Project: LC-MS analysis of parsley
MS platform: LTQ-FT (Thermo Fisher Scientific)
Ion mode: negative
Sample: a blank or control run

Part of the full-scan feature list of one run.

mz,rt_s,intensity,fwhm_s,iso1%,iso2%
252.0652,4405,1.7e3,24,-,-
207.0817,4407,3.2e3,17,-,-
649.9731,4407,2.7e3,22,-,-
749.4298,4407,2.7e3,26,-,-
327.7801,4407,2.5e3,20,-,-
649.9551,4409,3.2e3,16,-,-
424.9920,4409,3.2e3,22,-,-
517.2236,4409,3.2e3,29,-,-
251.0628,4409,2.7e3,34,-,-
251.0824,4409,2.4e3,36,-,-
251.1348,4409,2.2e3,20,-,-
223.0719,4409,1.9e3,11,-,-
251.0533,4409,1.7e3,33,-,-
613.6966,4414,2.9e3,36,-,-
251.0385,4416,1.0e3,15,-,-
293.1718,4423,3.2e3,11,32,-
628.0145,4423,2.4e3,16,-,-
847.1124,4423,1.3e3,16,-,-
361.1633,4425,2.9e3,13,-,-
251.0663,4425,1.7e3,11,-,-
932.3601,4425,1.5e3,13,-,-
706.2303,4427,2.6e3,20,-,-
922.3325,4427,1.4e3,9,-,-
708.2272,4429,2.0e3,11,-,-
630.0119,4429,1.2e3,9,-,-
381.0489,4432,1.9e3,32,-,-
394.6577,4432,1.7e3,25,-,-
339.1995,4432,1.5e3,16,-,-
430.9734,4434,2.6e3,14,-,-
434.1038,4434,2.1e3,25,-,-
694.9550,4434,1.5e3,16,-,-
294.1754,4437,3.0e3,14,-,-
339.1811,4437,2.9e3,30,-,-
688.2853,4437,1.7e3,14,-,-
442.0262,4439,2.4e3,26,-,-
546.2584,4439,2.1e3,16,-,-
381.0558,4439,1.8e3,21,-,-
682.2800,4439,1.7e3,18,-,-
748.3344,4439,1.5e3,30,-,-
293.1818,4439,1.5e3,25,-,-
669.4395,4439,1.3e3,25,-,-
330.9796,4439,1.3e3,33,-,-
1227.7790,4441,3.2e3,30,-,-
920.8479,4441,3.1e3,29,-,-
789.3020,4441,3.1e3,20,-,-
502.2903,4441,2.9e3,29,-,-
381.0505,4441,2.6e3,16,-,-
356.4655,4441,2.4e3,32,-,-
423.1337,4441,2.4e3,32,-,-
425.0152,4441,1.9e3,30,-,-
844.0937,4441,1.7e3,27,-,-
616.8550,4441,1.4e3,27,-,-
293.1833,4441,1.2e3,28,-,-
293.1849,4441,1.2e3,20,-,-
425.0076,4441,1.1e3,29,-,-
919.4868,4444,3.2e3,18,73,-
1004.5578,4444,3.0e3,28,-,-
653.4448,4444,2.3e3,28,65,-
1003.6650,4444,1.7e3,20,-,-
594.9632,4444,1.5e3,354,-,-
236.1080,4444,1.4e3,27,-,-
293.1648,4444,1.2e3,15,-,-
293.1866,4444,1.0e3,22,-,-
293.1620,4444,9.5e2,25,-,-
293.1598,4444,8.8e2,20,-,-
339.1816,4446,2.8e3,16,-,-
409.2737,4446,2.6e3,36,-,-
663.4947,4446,1.9e3,18,-,-
689.2822,4446,1.7e3,18,-,-
237.1124,4446,1.5e3,18,-,-
334.8614,4446,1.4e3,22,-,-
701.4485,4446,1.3e3,20,-,-
641.2797,4448,2.8e3,20,-,-
655.4602,4448,2.3e3,25,-,-
325.1846,4448,2.0e3,54,-,-
192.1157,4448,1.7e3,18,-,-
205.1236,4448,1.5e3,11,-,-
639.4655,4448,9.8e2,16,-,-
267.1603,4448,9.4e2,9,-,-
587.3337,4448,8.6e2,11,-,-
502.2844,4449,2.2e3,12,-,-
651.4291,4449,1.4e3,28,-,-
722.3875,4452,2.3e3,30,-,-
649.9873,4452,1.0e3,18,-,-
736.7104,4454,3.1e3,13,-,-
552.5349,4454,2.7e3,14,-,-
850.0390,4454,2.3e3,25,-,-
502.3043,4454,1.3e3,11,-,-
690.6559,4460,1.6e3,62,-,-
581.9678,4460,9.3e2,76,-,-
736.7000,4466,1.5e3,23,-,-
257.1762,4466,9.9e2,24,-,-
599.3065,4466,8.7e2,15,-,-
359.2624,4466,8.2e2,84,-,-
280.9833,4466,7.1e2,47,-,-
850.0257,4469,9.7e2,25,-,-
469.3651,4478,1.7e3,19,-,-
395.2442,4481,1.3e3,22,-,-
409.2760,4481,7.8e2,80,-,-
650.0226,4484,1.8e3,35,-,-
480.4544,4484,1.4e3,28,-,-
526.2039,4491,1.8e3,26,-,-
690.6395,4491,1.3e3,64,-,-
736.6781,4494,1.4e3,72,-,-
490.1301,4494,1.4e3,427,-,-
1105.0018,4494,1.2e3,69,-,-
850.0087,4494,1.2e3,55,-,-
573.3282,4494,1.0e3,26,-,-
581.5792,4497,2.2e3,13,-,-
526.1903,4497,2.1e3,26,-,-
649.9976,4497,2.1e3,13,-,-
613.8868,4497,1.6e3,42,-,-
736.6615,4497,1.5e3,26,-,-
480.4361,4497,1.5e3,36,-,-
552.5002,4497,1.3e3,32,-,-
690.6202,4497,1.3e3,53,-,-
409.2639,4497,8.4e2,23,-,-
251.0686,4501,1.2e3,13,-,-
526.2119,4504,1.5e3,23,-,-
1381.2445,4504,1.4e3,45,-,-
236.1058,4504,7.1e2,42,-,-
301.1214,4507,1.8e3,39,-,-
581.5664,4507,1.5e3,10,-,-
613.8723,4507,1.1e3,23,-,-
690.6028,4507,7.6e2,16,-,-
492.3545,4510,9.8e2,20,-,-
480.4397,4510,8.0e2,36,-,-
480.4486,4514,1.4e3,26,-,-
337.2056,4517,1.9e3,163,-,-
303.1999,4517,1.7e3,114,-,-
309.1744,4517,7.4e2,43,-,-
526.1934,4520,1.7e3,26,-,-
417.2285,4520,7.1e2,23,-,-
581.5905,4523,2.2e3,29,-,-
650.0066,4523,1.6e3,33,-,-
650.0143,4527,2.1e3,33,-,-
613.9039,4527,1.6e3,26,-,-
552.5139,4527,1.1e3,68,-,-
403.2525,4530,7.2e2,165,-,-
307.1952,4536,1.1e3,27,-,-
581.6142,4544,1.7e3,30,-,-
526.2135,4544,1.7e3,27,-,-
526.2218,4544,1.6e3,44,-,-
650.0362,4544,1.5e3,47,-,-
552.5344,4544,9.3e2,40,-,-
409.2786,4544,7.1e2,91,-,-
552.5220,4547,1.1e3,63,-,-
1105.0194,4547,1.0e3,31,-,-
442.0220,4547,8.0e2,31,-,-
480.4605,4550,1.2e3,31,-,-
492.1271,4554,1.5e3,297,-,-
1227.7882,4554,7.9e2,31,-,-
550.1415,4557,7.8e2,262,-,-
581.5879,4560,2.0e3,71,-,-
526.1993,4560,1.8e3,57,-,-
736.6715,4560,1.2e3,71,-,-
649.9898,4567,1.3e3,23,-,-
581.5722,4567,1.2e3,30,-,-
526.1847,4567,1.1e3,23,-,-
736.6495,4567,9.3e2,23,-,-
280.9833,4577,7.5e2,147,-,-
480.4439,4580,1.2e3,54,-,-
736.6806,4580,1.1e3,37,-,-
690.6293,4580,1.1e3,20,-,-
283.1918,4580,8.5e2,47,-,-
317.2157,4584,1.6e3,329,-,-
619.3338,4584,7.5e2,98,-,-
480.9707,4591,2.8e3,802,-,-
581.5977,4594,1.8e3,37,-,-
526.2085,4594,1.6e3,37,-,-
309.1711,4594,1.1e3,24,-,-
552.5198,4594,1.0e3,64,-,-
480.4520,4598,1.2e3,61,-,-
480.4371,4601,7.9e2,20,-,-
607.3339,4601,7.1e2,30,-,-
366.2652,4604,1.0e3,24,-,-
690.6337,4604,8.7e2,23,-,-
581.6033,4618,1.9e3,23,-,-
650.0219,4618,1.7e3,81,-,-
613.9094,4618,1.3e3,81,-,-
480.4566,4618,1.2e3,23,-,-
547.3129,4618,7.7e2,64,-,-
650.0360,4621,1.8e3,30,-,-
552.5323,4621,1.1e3,23,-,-
307.1952,4624,1.7e3,157,-,-
526.2128,4624,1.7e3,37,-,-
579.3026,4624,7.5e2,251,-,-
480.4730,4628,7.6e2,23,-,-
654.5069,4641,1.3e3,23,31,-
581.5576,4644,2.0e3,60,-,-
1004.4879,4644,7.4e2,50,-,-
849.9554,4648,8.2e2,47,-,-
526.1542,4651,1.7e3,17,-,-
480.4036,4651,1.1e3,23,-,-
1104.9298,4654,1.1e3,47,-,-
441.9809,4654,7.7e2,37,-,-
380.9770,4658,1.9e3,484,-,-
581.5771,4658,1.8e3,24,-,-
526.1893,4658,1.7e3,30,-,-
649.9938,4658,1.5e3,14,-,-
